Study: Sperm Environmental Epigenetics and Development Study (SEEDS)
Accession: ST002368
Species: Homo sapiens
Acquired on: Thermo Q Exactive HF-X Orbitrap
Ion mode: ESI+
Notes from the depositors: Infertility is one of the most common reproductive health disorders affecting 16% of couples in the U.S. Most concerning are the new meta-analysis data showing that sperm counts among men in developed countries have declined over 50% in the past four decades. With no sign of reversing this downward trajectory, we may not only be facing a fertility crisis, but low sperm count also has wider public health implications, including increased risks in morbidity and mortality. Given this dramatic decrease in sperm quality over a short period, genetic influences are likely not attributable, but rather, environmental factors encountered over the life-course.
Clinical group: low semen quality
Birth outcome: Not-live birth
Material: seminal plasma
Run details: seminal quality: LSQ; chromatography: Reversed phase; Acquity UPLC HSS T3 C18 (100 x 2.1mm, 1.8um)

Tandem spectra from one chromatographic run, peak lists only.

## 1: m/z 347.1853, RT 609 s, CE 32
* 188.9184	138
* 206.9287	125
* 227.1050	120
* 293.1535	204
* 311.1675	257
* 315.8472	120
* 329.1732	426
* 333.8589	205
* 347.1879	999

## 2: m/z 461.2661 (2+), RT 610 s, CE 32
* 89.0600	135
* 216.9924	173
* 251.8960	138
* 372.1942	242
* 373.1674	999
* 391.1783	688
* 399.2115	415
* 417.1965	361
* 443.2068	281

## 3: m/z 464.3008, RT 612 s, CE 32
* 81.0693	26
* 84.0811	43
* 222.1515	41
* 297.1258	27
* 348.2144	42
* 360.2533	18
* 364.1809	24
* 400.2833	20
* 418.2936	41
* 419.8623	22
* 446.2842	28
* 464.3009	999

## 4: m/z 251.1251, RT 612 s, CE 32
* 84.9594	40
* 98.9840	67
* 113.9710	40
* 141.0914	43
* 143.0013	38
* 173.0112	104
* 188.9700	305
* 192.9654	47
* 193.0837	38
* 204.9639	51
* 206.9798	419
* 218.9804	208
* 236.9906	339
* 251.1254	999

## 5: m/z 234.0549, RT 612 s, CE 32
* 55.9347	236
* 72.9365	278
* 80.0304	171
* 84.9597	476
* 90.9477	538
* 142.9788	252
* 145.0493	999
* 156.0431	303
* 158.9738	284
* 173.0487	396
* 174.0524	520
* 202.0462	847
* 206.0162	214
* 220.0273	422

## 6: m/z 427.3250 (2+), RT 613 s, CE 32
* 84.0809	477
* 112.1115	999
* 129.1390	261
* 198.0035	149
* 299.2012	272
* 302.7997	261
* 351.1121	237
* 409.1646	182
* 418.3151	672
* 418.8116	245
* 519.4282	225

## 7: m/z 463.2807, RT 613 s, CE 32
* 53.4442	428
* 60.1932	463
* 84.0808	550
* 445.2281	999

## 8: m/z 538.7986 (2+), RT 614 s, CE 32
* 173.0543	261
* 226.1211	277
* 272.1238	269
* 530.2708	236
* 538.7919	973
* 556.3388	241
* 677.4088	541
* 688.3727	292
* 788.4431	312
* 805.4727	999
* 806.4516	389

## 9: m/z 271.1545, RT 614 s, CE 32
* 60.0445	484
* 71.0150	412
* 84.9593	928
* 200.9184	529
* 228.9155	433
* 256.9080	999
* 257.0374	458
* 257.9064	541
* 262.1516	509

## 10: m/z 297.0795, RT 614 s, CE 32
* 57.9352	181
* 69.0697	115
* 84.9593	143
* 100.9509	127
* 197.8766	127
* 203.8690	123
* 207.1405	113
* 224.0411	125
* 253.8647	999
* 266.0186	205
* 267.9955	177
* 282.0531	511
* 283.9199	246
* 284.0294	719

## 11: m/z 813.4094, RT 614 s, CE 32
* 84.0439	177
* 86.0964	564
* 110.0716	999
* 185.1651	148

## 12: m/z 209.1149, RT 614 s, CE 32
* 72.9376	91
* 84.9598	777
* 90.9481	124
* 99.0805	150
* 102.9486	79
* 114.9840	87
* 130.9788	206
* 132.9953	197
* 144.9823	135
* 148.9908	156
* 158.9742	238
* 162.9930	98
* 176.9842	740
* 209.1169	999

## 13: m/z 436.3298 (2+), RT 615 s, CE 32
* 81.0705	69
* 84.0811	209
* 98.0962	97
* 112.1119	462
* 129.1395	120
* 151.3740	65
* 287.7051	59
* 357.8617	59
* 418.3240	146
* 418.8185	114
* 426.8159	287
* 427.3225	753
* 427.8272	250
* 436.3328	999

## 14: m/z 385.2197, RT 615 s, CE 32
* 98.9750	16
* 113.7340	17
* 385.2193	999

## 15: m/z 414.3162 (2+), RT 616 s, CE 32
* 58.0655	274
* 84.0809	494
* 112.1126	999
* 126.7246	173
* 297.2217	176
* 302.1457	425
* 396.3009	227
* 396.7956	237
* 405.3171	440
* 405.8102	495
* 493.4055	229

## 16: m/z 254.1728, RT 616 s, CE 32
* 65.9490	76
* 80.9480	87
* 84.9599	154
* 194.9265	115
* 198.9280	105
* 222.1467	999
* 227.0240	78
* 239.9470	98
* 240.9397	312
* 254.1752	470

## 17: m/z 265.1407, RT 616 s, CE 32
* 81.0700	168
* 84.9600	367
* 190.9882	149
* 191.0375	123
* 194.9106	136
* 202.9850	352
* 220.9945	759
* 227.9540	137
* 232.9956	375
* 237.9104	335
* 251.0068	431
* 251.0873	162
* 251.9259	169
* 265.1393	999

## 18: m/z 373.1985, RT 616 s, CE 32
* 355.1875	26
* 373.1985	999

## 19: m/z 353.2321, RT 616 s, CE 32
* 81.0700	581
* 84.0809	470
* 121.1021	433
* 273.1862	451
* 299.1973	719
* 317.2068	999
* 320.9048	464

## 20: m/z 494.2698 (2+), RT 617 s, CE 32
* 72.0811	7
* 110.0709	21
* 111.0750	7
* 123.5578	11
* 123.5753	8
* 156.0768	35
* 157.0790	16
* 202.3201	5
* 433.3063	6
* 494.2711	999
* 650.8138	6
* 965.5544	66
* 966.5403	30

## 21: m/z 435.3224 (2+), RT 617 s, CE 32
* 74.9908	119
* 84.0811	458
* 98.0964	118
* 112.1125	828
* 129.1396	228
* 302.7910	144
* 371.1549	360
* 389.1625	761
* 408.3062	198
* 408.7969	274
* 417.3111	459
* 417.8098	190
* 426.3169	999
* 426.8155	458

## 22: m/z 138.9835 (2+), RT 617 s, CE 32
* 52.5309	770
* 125.9614	961
* 127.7734	999

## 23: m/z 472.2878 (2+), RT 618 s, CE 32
* 89.0596	999
* 124.2997	274
* 133.0867	871
* 162.3774	276
* 252.5411	315
* 345.0555	290
* 615.0574	335

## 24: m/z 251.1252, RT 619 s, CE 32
* 84.9602	122
* 98.9844	170
* 116.9859	94
* 146.9765	94
* 161.0118	143
* 173.0108	243
* 174.9548	99
* 188.9692	500
* 206.9801	899
* 218.9802	308
* 219.0571	120
* 236.9465	99
* 236.9914	527
* 251.1260	999

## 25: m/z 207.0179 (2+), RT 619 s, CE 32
* 84.9598	530
* 99.0802	321
* 128.9569	357
* 128.9854	248
* 145.9623	194
* 146.9675	653
* 146.9959	465
* 160.9471	307
* 161.1323	143
* 164.9778	253
* 165.0075	329
* 174.9913	441
* 178.9571	740
* 192.9705	999

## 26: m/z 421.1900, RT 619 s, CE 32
* 56.9075	58
* 165.0234	74
* 225.0592	59
* 241.1205	61
* 273.0793	450
* 291.0908	866
* 349.1793	151
* 367.1903	323
* 371.1556	290
* 385.2032	174
* 389.1642	999
* 403.2072	112
* 407.1784	164

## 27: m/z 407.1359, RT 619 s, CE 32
* 178.9990	159
* 185.0115	306
* 263.0523	186
* 291.0528	663
* 302.7930	255
* 321.0945	170
* 371.1448	195
* 375.1824	338
* 389.1384	999
* 399.2698	167

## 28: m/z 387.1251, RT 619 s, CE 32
* 135.0828	999
* 253.9900	846
* 266.9495	961

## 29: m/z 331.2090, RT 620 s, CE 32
* 70.0591	8
* 98.9844	13
* 134.0968	34
* 174.1292	8
* 238.1576	41
* 296.9548	15
* 313.1833	12
* 331.2114	999

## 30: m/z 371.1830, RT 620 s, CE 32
* 100.9433	37
* 111.1181	35
* 139.9475	39
* 195.1350	99
* 279.9859	36
* 302.7885	41
* 304.9457	37
* 353.1545	40
* 371.1801	999

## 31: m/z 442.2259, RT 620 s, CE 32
* 185.0962	25
* 202.0539	43
* 216.0690	144
* 292.0974	21
* 310.1096	33
* 340.1606	29
* 406.2053	59
* 424.2153	999
* 424.3123	23
* 442.2269	239

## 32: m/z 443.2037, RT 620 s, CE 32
* 84.0811	20
* 112.1124	27
* 129.1380	23
* 202.0510	41
* 216.0680	87
* 217.0719	66
* 399.2123	46
* 407.2118	53
* 411.2065	45
* 424.2122	39
* 425.2180	999
* 443.2075	989

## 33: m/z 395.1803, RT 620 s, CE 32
* 66.9775	35
* 279.0985	159
* 297.1095	82
* 315.0685	44
* 375.1728	50
* 377.2334	129
* 395.1749	999

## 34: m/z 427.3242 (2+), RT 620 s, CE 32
* 84.0805	223
* 91.6643	94
* 112.1120	546
* 129.1396	202
* 299.2044	126
* 365.1516	110
* 395.1446	270
* 409.1660	99
* 409.3112	107
* 418.3157	240
* 418.8134	257
* 427.3253	999
* 598.9544	113
* 852.2868	96

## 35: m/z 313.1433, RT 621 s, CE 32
* 81.0700	30
* 85.0285	31
* 91.0545	386
* 149.0236	169
* 220.8829	37
* 265.0176	66
* 266.8728	41
* 266.9984	35
* 281.0489	190
* 283.0292	167
* 296.9479	56
* 297.0482	56
* 299.0618	999
* 300.0642	62

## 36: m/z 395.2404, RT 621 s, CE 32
* 77.9686	499
* 140.9201	404
* 172.0451	487
* 279.0956	998
* 297.1130	598
* 377.1543	853
* 377.2456	999

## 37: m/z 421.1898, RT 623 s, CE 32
* 247.0650	30
* 265.0717	31
* 329.1059	38
* 349.1816	32
* 353.1410	50
* 367.1895	58
* 371.1521	477
* 375.1790	28
* 385.2023	38
* 389.1635	999
* 393.1853	25
* 403.1796	96
* 407.1754	29
* 421.1897	165

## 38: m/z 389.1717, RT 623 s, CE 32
* 56.9651	55
* 165.0226	26
* 185.0959	66
* 247.0636	102
* 259.0607	25
* 261.0822	25
* 263.0996	26
* 265.0746	96
* 327.1256	32
* 329.1053	68
* 335.1237	24
* 347.1174	29
* 353.1424	107
* 371.1528	999

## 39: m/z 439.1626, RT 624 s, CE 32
* 185.0115	120
* 207.0322	84
* 211.0275	108
* 223.0273	78
* 289.0721	100
* 293.0687	120
* 303.0894	220
* 317.1070	85
* 321.0982	297
* 335.1159	274
* 385.1287	115
* 389.1265	999
* 393.1575	97
* 407.1382	380

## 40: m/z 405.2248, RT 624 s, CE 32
* 70.0652	125
* 72.9372	58
* 178.9797	31
* 204.9940	40
* 220.9898	32
* 263.0370	128
* 281.0468	113
* 315.1070	43
* 355.1777	61
* 369.1153	263
* 373.1874	143
* 387.1251	999
* 391.1749	39
* 405.2286	561

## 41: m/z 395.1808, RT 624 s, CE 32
* 77.9690	8
* 116.9918	8
* 172.0483	11
* 279.0977	17
* 323.0963	6
* 349.2546	5
* 355.1883	12
* 359.1585	6
* 375.1710	6
* 377.1708	94
* 395.1797	999

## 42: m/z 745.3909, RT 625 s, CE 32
* 377.1673	44
* 395.1812	999
* 395.2803	23

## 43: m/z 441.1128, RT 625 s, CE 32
* 90.0908	79
* 289.0497	55
* 291.0625	44
* 305.0834	58
* 337.1110	57
* 359.1110	80
* 369.1123	103
* 377.1234	113
* 387.0182	64
* 387.1253	999
* 391.1238	164
* 395.1327	178
* 405.1347	81
* 409.1424	238

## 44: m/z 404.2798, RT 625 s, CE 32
* 70.0652	999
* 152.1079	55
* 262.0390	58
* 288.0487	102
* 299.2022	77
* 306.0609	58
* 317.2108	221
* 368.1151	93
* 369.1160	98
* 372.1574	323
* 386.1277	573
* 387.1235	400
* 390.1662	344
* 404.2792	352

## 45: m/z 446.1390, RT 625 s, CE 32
* 51.9401	169
* 149.0604	86
* 382.1233	999
* 400.1280	178
* 428.1260	358

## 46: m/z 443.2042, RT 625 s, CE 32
* 78.0563	40
* 84.0808	59
* 101.8902	58
* 129.1396	57
* 387.1272	338
* 389.1259	113
* 399.2100	108
* 425.2167	213
* 443.2038	999

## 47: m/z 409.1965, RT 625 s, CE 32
* 172.9921	127
* 187.0074	160
* 191.0026	198
* 213.0228	135
* 293.0515	261
* 305.0858	238
* 309.0768	122
* 319.1022	231
* 323.0965	235
* 337.1110	367
* 359.1284	149
* 377.1779	883
* 391.1160	727
* 395.1733	999

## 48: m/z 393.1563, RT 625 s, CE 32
* 149.0236	364
* 150.0276	155
* 166.0865	202
* 292.1540	180
* 293.1581	164
* 295.0857	153
* 357.1407	142
* 375.1438	999

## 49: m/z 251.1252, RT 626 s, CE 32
* 84.9594	114
* 98.9834	149
* 161.0120	70
* 173.0117	137
* 174.9538	72
* 188.9685	395
* 192.9648	83
* 195.1184	88
* 202.9801	71
* 205.0103	97
* 206.9803	698
* 218.9795	362
* 236.9907	433
* 251.1217	999

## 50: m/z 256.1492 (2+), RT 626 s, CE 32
* 84.9599	234
* 168.9259	198
* 183.9121	137
* 185.9282	228
* 186.9362	147
* 196.9205	999
* 203.9396	277
* 209.9286	177
* 214.9293	437
* 224.9179	125
* 227.9372	175
* 241.9545	505
* 242.9272	551
* 260.9409	115

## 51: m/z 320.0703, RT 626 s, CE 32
* 202.8714	287
* 203.8747	337
* 219.8697	864
* 221.8833	891
* 238.2377	292
* 246.0286	274
* 288.0489	999
* 305.9420	626
* 306.0588	878

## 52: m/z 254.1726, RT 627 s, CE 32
* 84.9594	331
* 90.9767	172
* 118.8729	93
* 194.9276	119
* 198.9305	166
* 222.1462	999
* 234.7473	103
* 234.9076	98
* 240.9366	516
* 254.1689	430

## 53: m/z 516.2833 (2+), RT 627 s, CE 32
* 74.5172	36
* 516.2859	999
* 711.3803	38
* 1010.5680	69

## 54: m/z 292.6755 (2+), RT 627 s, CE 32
* 54.1413	269
* 84.0444	538
* 84.9586	387
* 101.0587	302
* 201.8692	274
* 202.8735	552
* 218.8694	840
* 219.8696	495
* 220.8835	999
* 248.8965	271
* 261.8910	864
* 262.9910	255
* 277.9161	786
* 410.2787	592

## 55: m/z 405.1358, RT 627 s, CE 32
* 70.0654	492
* 275.1130	220
* 289.0520	956
* 307.0615	725
* 369.1131	275
* 373.1863	227
* 387.1239	999

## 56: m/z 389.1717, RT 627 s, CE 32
* 56.9648	47
* 165.0218	37
* 183.0343	38
* 185.0966	242
* 197.0453	42
* 247.0640	45
* 265.0760	64
* 273.0802	467
* 291.0905	999
* 305.1037	74
* 309.1035	50
* 329.1059	33
* 353.1392	62
* 371.1527	504

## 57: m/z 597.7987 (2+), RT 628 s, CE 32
* 84.0447	88
* 86.0965	999
* 102.0551	93
* 120.0811	325
* 132.1023	427
* 201.1236	646
* 229.1185	219
* 230.1167	70
* 244.0943	62
* 245.0777	75
* 245.1860	136
* 376.1873	57
* 932.3953	55
* 950.4095	72

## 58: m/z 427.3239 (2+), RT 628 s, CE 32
* 84.0811	539
* 98.0969	311
* 112.1119	999
* 129.1385	409
* 215.1447	318
* 260.2172	404
* 281.1920	173
* 299.2011	587
* 317.2107	243
* 391.2977	173
* 399.2395	217
* 418.3172	618
* 418.8141	423
* 519.4216	745

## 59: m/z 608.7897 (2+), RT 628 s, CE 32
* 86.0965	491
* 120.0808	383
* 132.1015	195
* 156.1014	93
* 201.1235	999
* 229.1181	213
* 740.3428	120
* 841.3953	245
* 842.3933	64
* 972.3865	144
* 973.3970	65
* 988.4602	373
* 989.4573	150
* 1085.4606	76

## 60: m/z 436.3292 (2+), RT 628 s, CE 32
* 84.0800	153
* 112.1127	284
* 152.0715	103
* 166.0853	251
* 210.1100	151
* 234.1471	109
* 374.2321	175
* 390.2622	120
* 392.2414	999
* 418.3102	182
* 418.8167	232
* 426.8152	155
* 427.3269	557
* 427.8207	225
